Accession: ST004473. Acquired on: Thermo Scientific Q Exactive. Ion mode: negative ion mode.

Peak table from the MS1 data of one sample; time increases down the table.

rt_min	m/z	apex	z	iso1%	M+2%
11.59	343.066	6.5e4	-	-	-
11.59	378.384	6.4e4	-	-	-
11.59	89.070	5.9e4	-	-	-
11.59	283.053	5.6e4	-	-	-
11.59	154.123	5.0e4	-	-	-
11.59	316.121	4.9e4	-	-	-
11.61	564.225	4.0e5	-	-	-
11.61	365.140	2.4e5	-	-	-
11.61	205.051	2.2e5	-	-	-
11.61	317.118	1.9e5	-	-	-
11.61	110.045	1.9e5	-	-	-
11.61	219.010	1.7e5	-	-	-
11.61	220.947	1.4e5	-	-	-
11.61	567.234	1.3e5	-	-	-
11.61	183.992	1.3e5	-	-	-
11.61	156.067	9.1e4	-	-	-
11.61	377.911	6.8e4	-	-	-
11.61	372.129	6.8e4	-	-	-
11.61	145.003	6.6e4	-	-	-
11.61	452.159	6.2e4	-	-	-
11.61	232.013	6.2e4	-	-	-
11.61	168.070	5.8e4	-	-	-
11.61	543.193	5.7e4	-	-	-
11.61	149.046	5.0e4	-	-	-
11.61	155.071	4.9e4	-	-	-
11.61	303.012	4.9e4	-	-	-
11.61	222.943	4.6e4	-	-	-
11.61	164.035	4.3e4	-	-	-
11.63	118.082	3.8e5	-	-	-
11.63	123.004	3.0e5	-	-	-
11.63	166.996	2.7e5	-	-	-
11.63	153.059	2.7e5	-	-	-
11.63	105.003	2.6e5	-	-	-
11.63	378.908	2.6e5	-	-	-
11.63	370.929	2.3e5	-	-	-
11.63	357.109	2.1e5	-	-	-
11.63	232.077	1.4e5	-	-	-
11.63	136.001	8.3e4	-	-	-
11.63	138.056	7.6e4	-	-	-
11.63	380.146	6.1e4	-	-	-
11.63	557.243	5.4e4	-	-	-
11.63	243.972	5.2e4	-	-	-
11.63	270.093	5.2e4	-	-	-
11.63	307.113	5.0e4	-	-	-
11.63	579.226	3.8e4	-	-	-
11.66	393.142	3.9e5	-	-	-
11.66	309.132	3.9e5	-	-	-
11.66	369.153	3.5e5	-	-	-
11.66	239.077	3.2e5	-	-	-
11.66	211.073	2.9e5	-	-	-
11.66	316.171	2.4e5	-	-	-
11.66	77.015	2.3e5	-	-	-
11.66	243.091	2.2e5	-	-	-
11.66	88.040	2.2e5	-	-	-
11.66	161.045	1.5e5	-	-	-
11.66	228.082	1.3e5	-	-	-
11.66	311.169	1.2e5	-	-	-
11.66	118.927	1.1e5	-	-	-
11.66	376.142	9.7e4	-	-	-
11.66	116.026	8.9e4	-	-	-
11.66	266.076	6.7e4	-	-	-
11.66	261.092	6.6e4	-	-	-
11.66	545.208	5.9e4	-	-	-
11.66	135.030	5.8e4	-	-	-
11.66	275.108	5.8e4	-	-	-
11.66	353.149	5.6e4	-	-	-
11.66	513.184	4.9e4	-	-	-
11.68	110.045	2.8e5	-	-	-
11.68	379.382	2.7e5	-	-	-
11.68	373.126	2.7e5	-	-	-
11.68	186.077	2.2e5	-	-	-
11.68	113.024	2.1e5	-	-	-
11.68	104.062	2.1e5	-	-	-
11.68	370.934	1.8e5	-	-	-
11.68	99.027	1.7e5	-	-	-
11.68	151.059	1.5e5	-	-	-
11.68	152.056	1.4e5	-	-	-
11.68	325.184	9.2e4	-	-	-
11.68	331.114	9.0e4	-	-	-
11.68	230.078	8.5e4	-	-	-
11.68	372.160	8.0e4	-	-	-
11.68	115.007	7.2e4	-	-	-
11.68	103.031	7.2e4	-	-	-
11.68	210.076	7.1e4	-	-	-
11.68	138.067	6.8e4	-	-	-
11.68	116.035	6.3e4	-	-	-
11.68	182.066	6.2e4	-	-	-
11.68	120.987	5.8e4	-	-	-
11.68	248.198	5.5e4	-	-	-
11.70	186.080	4.3e5	-	-	-
11.70	135.048	4.2e5	-	-	-
11.70	120.057	2.8e5	-	-	-
11.70	453.163	2.7e5	-	-	-
11.70	371.388	2.6e5	-	-	-
11.70	169.070	2.5e5	-	-	-
11.70	278.118	1.5e5	-	-	-
11.70	433.160	1.5e5	-	-	-
11.70	430.177	1.4e5	-	-	-
11.70	86.051	1.3e5	-	-	-
11.70	107.042	1.3e5	-	-	-
11.70	343.074	1.1e5	-	-	-
11.70	116.034	9.9e4	-	-	-
11.70	215.033	8.7e4	-	-	-
11.70	113.055	8.7e4	-	-	-
11.70	195.051	8.5e4	-	-	-
11.70	619.244	7.3e4	-	-	-
11.70	308.129	5.7e4	-	-	-
11.73	102.046	3.2e5	-	-	-
11.73	201.071	1.7e5	-	-	-
11.73	121.033	1.2e5	-	-	-
11.73	326.097	7.2e4	-	-	-
11.73	397.156	6.9e4	-	-	-
11.73	165.075	6.6e4	-	-	-
11.73	73.996	6.1e4	-	-	-
11.73	242.052	4.6e4	-	-	-
11.75	91.059	1.9e5	-	-	-
11.75	71.014	1.8e5	-	-	-
11.75	148.997	1.6e5	-	-	-
11.75	76.028	1.5e5	-	-	-
11.75	130.041	1.0e5	-	-	-
11.75	75.063	7.4e4	-	-	-
11.75	392.139	6.5e4	-	-	-
11.75	350.155	5.4e4	-	-	-
11.75	193.062	4.9e4	-	-	-
11.75	566.233	4.9e4	-	-	-
11.75	282.252	4.7e4	-	-	-
11.75	222.944	4.6e4	-	-	-
11.75	287.090	4.3e4	-	-	-
11.75	154.001	4.1e4	-	-	-
11.77	185.106	1.2e5	-	-	-
11.77	92.025	6.2e4	-	-	-
11.77	297.153	5.7e4	-	-	-
11.77	269.086	5.0e4	-	-	-
11.77	158.997	4.1e4	-	-	-
11.77	107.053	4.0e4	-	-	-
11.80	181.070	1.0e5	-	-	-
11.80	145.051	7.3e4	-	-	-
11.80	212.068	6.9e4	-	-	-
11.80	181.054	6.4e4	-	-	-
11.82	227.087	3.3e5	-	-	-
11.82	378.911	2.5e5	-	-	-
11.82	245.222	1.2e5	-	-	-
11.82	114.056	1.0e5	-	-	-
11.82	250.145	6.5e4	-	-	-
11.82	147.039	4.6e4	-	-	-
11.82	134.036	3.9e4	-	-	-
11.84	185.154	2.0e5	-	-	-
11.84	262.123	1.3e5	-	-	-
11.84	116.032	1.1e5	-	-	-
11.84	116.112	7.7e4	-	-	-
11.84	130.135	7.5e4	-	-	-
11.84	331.097	7.4e4	-	-	-
11.84	322.144	6.5e4	-	-	-
11.84	255.090	5.2e4	-	-	-
11.84	114.992	5.0e4	-	-	-
11.84	144.027	4.9e4	-	-	-
11.84	155.108	4.8e4	-	-	-
11.84	390.294	4.3e4	-	-	-
11.87	289.050	2.4e5	-	-	-
11.87	128.005	5.3e4	-	-	-
11.87	152.047	4.7e4	-	-	-
11.87	211.000	3.8e4	-	-	-
11.87	283.007	3.7e4	-	-	-
11.89	112.052	3.1e5	-	-	-
11.89	183.005	8.1e4	-	-	-
11.91	101.061	4.0e5	1	5	-
11.91	140.964	9.3e4	-	-	-
11.91	377.130	6.2e4	-	-	-
11.91	283.998	5.3e4	-	-	-
11.91	367.028	5.1e4	-	-	-
11.91	94.951	4.9e4	-	-	-
11.94	115.921	4.0e4	-	-	-
11.96	184.997	1.0e5	-	-	-
11.96	116.972	6.6e4	-	-	-
11.99	94.005	6.5e4	-	-	-
11.99	243.082	4.0e4	-	-	-
11.99	225.027	3.7e4	-	-	-
12.01	106.041	1.8e5	-	-	-
12.06	103.040	1.4e5	-	-	-
12.06	74.016	4.7e4	-	-	-
12.11	160.025	6.1e4	-	-	-
12.11	381.107	4.2e4	-	-	-
12.16	261.067	3.7e4	-	-	-
12.21	116.112	6.1e4	-	-	-
12.23	162.068	6.8e4	-	-	-
12.23	285.121	5.2e4	-	-	-
12.23	368.127	3.8e4	-	-	-
12.25	176.984	7.5e4	-	-	-
12.30	95.010	5.9e4	-	-	-
12.30	123.989	5.5e4	-	-	-
12.33	136.892	3.8e5	-	-	-
12.33	135.895	1.4e5	-	-	-
12.33	96.970	1.3e5	-	-	-
12.33	116.972	9.1e4	-	-	-
12.33	119.947	4.9e4	-	-	-
12.33	137.892	4.0e4	-	-	-
12.33	208.935	3.9e4	-	-	-
12.33	98.967	3.8e4	-	-	-
12.45	115.051	2.7e5	-	-	-
12.45	94.951	5.9e4	-	-	-
12.45	97.041	3.9e4	-	-	-
12.55	101.981	4.3e4	-	-	-
12.60	96.977	1.4e5	-	-	-
12.60	112.937	6.1e4	-	-	-
12.62	182.989	3.9e4	-	-	-
12.65	188.939	1.7e5	-	-	-
12.65	198.954	5.7e4	-	-	-
12.65	193.035	5.0e4	-	-	-
12.67	144.975	6.5e4	-	-	-
12.70	143.991	8.1e4	-	-	-
12.70	294.904	5.9e4	-	-	-
12.70	204.913	4.9e4	-	-	-
12.72	204.971	2.5e5	-	-	-
12.72	141.071	9.4e4	-	-	-
12.72	286.974	6.4e4	-	-	-
12.72	268.925	3.9e4	-	-	-
12.75	246.981	1.4e5	-	-	-
12.75	270.943	1.1e5	-	-	-
12.75	100.986	1.0e5	-	-	-
12.75	310.935	4.6e4	-	-	-
12.77	162.960	2.7e5	-	-	-
12.77	228.932	1.9e5	-	-	-
12.77	173.957	4.5e4	-	-	-
12.77	159.015	4.2e4	-	-	-
12.77	280.957	3.9e4	-	-	-
12.77	256.996	3.6e4	-	-	-
12.80	172.958	4.3e5	-	-	-
12.80	181.009	3.5e5	-	-	-
12.80	223.020	1.1e5	-	-	-
12.82	154.947	2.8e5	-	-	-
12.82	196.994	1.2e5	-	-	-
12.87	245.997	1.2e5	-	-	-
12.87	186.021	3.7e4	-	-	-
12.89	246.042	9.4e4	-	-	-
12.89	262.028	4.3e4	-	-	-
12.92	272.108	2.7e5	-	-	-
12.92	88.040	1.9e5	-	-	-
12.92	303.055	1.0e5	-	-	-
12.92	232.979	6.2e4	-	-	-
12.92	249.016	4.9e4	-	-	-
12.92	327.061	4.3e4	-	-	-
12.94	222.036	2.1e5	-	-	-
12.94	305.079	1.2e5	-	-	-
12.94	216.019	7.1e4	-	-	-
12.94	363.076	4.6e4	-	-	-
12.94	122.022	4.4e4	-	-	-
12.94	250.031	4.0e4	-	-	-
12.97	102.056	3.2e5	-	-	-
12.97	294.013	2.1e5	1	9	35
12.97	202.033	1.7e5	-	-	-
12.97	168.028	1.7e5	-	-	-
12.97	89.926	9.3e4	-	-	-
12.97	309.068	8.4e4	-	-	-
12.97	235.987	6.5e4	-	-	-
12.97	355.046	4.3e4	-	-	-
12.97	350.122	4.0e4	-	-	-
12.99	128.035	4.0e5	-	-	-
12.99	158.043	3.3e5	-	-	-
12.99	292.016	3.2e5	-	-	-
12.99	281.073	2.1e5	-	-	-
12.99	125.899	1.1e5	-	-	-
12.99	174.008	9.4e4	-	-	-
12.99	287.086	8.1e4	-	-	-
12.99	341.094	5.7e4	-	-	-
12.99	295.024	5.6e4	-	-	-
12.99	275.056	5.0e4	-	-	-
12.99	216.028	3.9e4	-	-	-
12.99	312.120	3.8e4	-	-	-
13.01	180.051	9.6e4	-	-	-
13.01	353.050	9.1e4	-	-	-
13.01	334.063	7.3e4	-	-	-
13.01	303.131	6.8e4	-	-	-
13.01	400.131	6.8e4	-	-	-
13.01	293.176	6.6e4	-	-	-
13.01	99.047	6.4e4	-	-	-
13.01	282.057	6.0e4	-	-	-
13.01	140.033	5.8e4	-	-	-
13.01	422.114	5.4e4	-	-	-
13.01	276.040	5.3e4	-	-	-
13.01	208.935	3.9e4	-	-	-
13.01	220.061	3.7e4	-	-	-
13.04	123.902	3.2e5	-	-	-
13.04	462.114	2.4e5	-	-	-
13.04	197.568	1.9e5	-	-	-
13.04	233.992	1.7e5	-	-	-
13.04	293.029	1.5e5	-	-	-
13.04	235.954	1.4e5	-	-	-
13.04	242.098	1.2e5	-	-	-
13.04	278.000	8.0e4	-	-	-
13.04	161.045	7.3e4	-	-	-
13.04	176.009	6.7e4	-	-	-
13.04	173.057	5.7e4	-	-	-
13.04	127.897	5.3e4	-	-	-
13.04	237.109	5.2e4	-	-	-
13.04	300.002	5.0e4	-	-	-
13.06	147.030	9.4e4	-	-	-
13.06	205.072	4.7e4	-	-	-
13.08	238.000	4.2e5	-	-	-
13.08	192.911	2.7e5	-	-	-
13.08	138.971	1.6e5	-	-	-
13.08	125.900	1.4e5	-	-	-
13.08	130.135	8.3e4	-	-	-
13.08	203.056	5.0e4	-	-	-
13.11	175.937	1.2e5	-	-	-
13.11	141.070	1.0e5	-	-	-
13.11	130.134	8.3e4	-	-	-
13.11	409.001	8.3e4	-	-	-
13.11	112.040	4.8e4	-	-	-
13.11	112.999	4.4e4	-	-	-
13.13	195.927	4.2e5	-	-	-
13.13	79.957	4.0e5	-	-	-
13.13	97.964	2.6e5	-	-	-
13.13	314.877	2.6e5	-	-	-
13.13	261.835	2.5e5	-	-	-
13.13	254.894	1.3e5	-	-	-
13.13	98.924	1.1e5	-	-	-
13.13	95.952	1.0e5	-	-	-
13.13	292.895	9.0e4	-	-	-
13.13	178.951	7.7e4	-	-	-
13.13	232.883	7.1e4	-	-	-
13.13	434.826	6.9e4	-	-	-
13.13	120.938	6.2e4	-	-	-
13.13	271.938	5.8e4	-	-	-
13.13	136.952	5.4e4	-	-	-
13.13	177.888	4.6e4	-	-	-
13.13	116.934	4.4e4	-	-	-
13.13	100.960	4.4e4	-	-	-
13.13	218.914	4.0e4	-	-	-
13.15	260.839	3.7e5	-	-	-
13.15	176.917	2.2e5	-	-	-
13.15	218.905	2.1e5	-	-	-
13.15	245.097	1.9e5	-	-	-
13.15	98.987	1.2e5	-	-	-
13.15	492.879	1.2e5	-	-	-
13.15	180.883	1.1e5	-	-	-
13.15	254.949	1.1e5	-	-	-
13.15	330.842	8.1e4	-	-	-
13.15	152.917	6.3e4	-	-	-
13.15	136.893	5.1e4	-	-	-
13.15	226.830	4.5e4	-	-	-
13.15	316.873	4.3e4	-	-	-
13.18	336.859	4.1e5	-	-	-
13.18	135.895	2.4e5	-	-	-
13.18	194.840	2.3e5	-	-	-
13.18	197.885	2.0e5	-	-	-
13.18	96.949	1.6e5	-	-	-
13.18	318.827	9.7e4	-	-	-
13.18	156.927	9.2e4	-	-	-
13.18	126.031	8.7e4	-	-	-
13.18	314.829	8.6e4	-	-	-
13.18	96.971	8.3e4	-	-	-
13.18	116.035	8.2e4	-	-	-
13.18	528.950	7.6e4	-	-	-
13.18	176.933	7.5e4	-	-	-
13.18	143.915	7.5e4	-	-	-
13.18	159.894	7.1e4	-	-	-
13.18	612.829	6.0e4	-	-	-
13.18	576.757	6.0e4	-	-	-
13.18	338.855	5.6e4	-	-	-
13.18	185.118	5.0e4	-	-	-
13.18	198.883	4.6e4	-	-	-
13.20	101.024	3.2e5	-	-	-
13.20	270.925	2.7e5	-	-	-
13.20	343.898	2.1e5	-	-	-
13.20	238.891	1.7e5	-	-	-
13.20	456.808	1.6e5	-	-	-
13.20	358.841	1.4e5	-	-	-
13.20	341.897	1.4e5	-	-	-
13.20	294.831	1.4e5	-	-	-
13.20	320.828	1.4e5	-	-	-
13.20	253.914	1.1e5	-	-	-
13.20	158.939	1.0e5	-	-	-
13.20	317.828	7.8e4	-	-	-
13.20	137.024	7.6e4	-	-	-
13.20	478.790	6.8e4	-	-	-
13.20	129.019	5.3e4	-	-	-
13.20	173.082	5.0e4	-	-	-
13.20	322.830	5.0e4	-	-	-
13.20	210.992	4.8e4	-	-	-
13.22	217.976	3.3e5	-	-	-
13.22	285.002	2.7e5	-	-	-
13.22	216.854	2.5e5	-	-	-
13.22	166.014	2.4e5	-	-	-
13.22	196.903	2.3e5	-	-	-
13.22	133.014	2.3e5	-	-	-
13.22	273.883	1.9e5	-	-	-
13.22	88.988	1.8e5	-	-	-
13.22	260.873	1.7e5	-	-	-
13.22	196.904	1.7e5	-	-	-
13.22	218.942	1.1e5	-	-	-
13.22	218.006	9.5e4	-	-	-
13.22	132.900	9.3e4	-	-	-
13.22	177.903	7.9e4	-	-	-
13.22	137.892	6.9e4	-	-	-
13.22	173.009	5.8e4	-	-	-
13.22	316.890	5.4e4	-	-	-
13.22	270.889	5.0e4	-	-	-
13.22	76.012	4.1e4	-	-	-
13.22	379.932	4.1e4	-	-	-
13.22	181.938	3.8e4	-	-	-
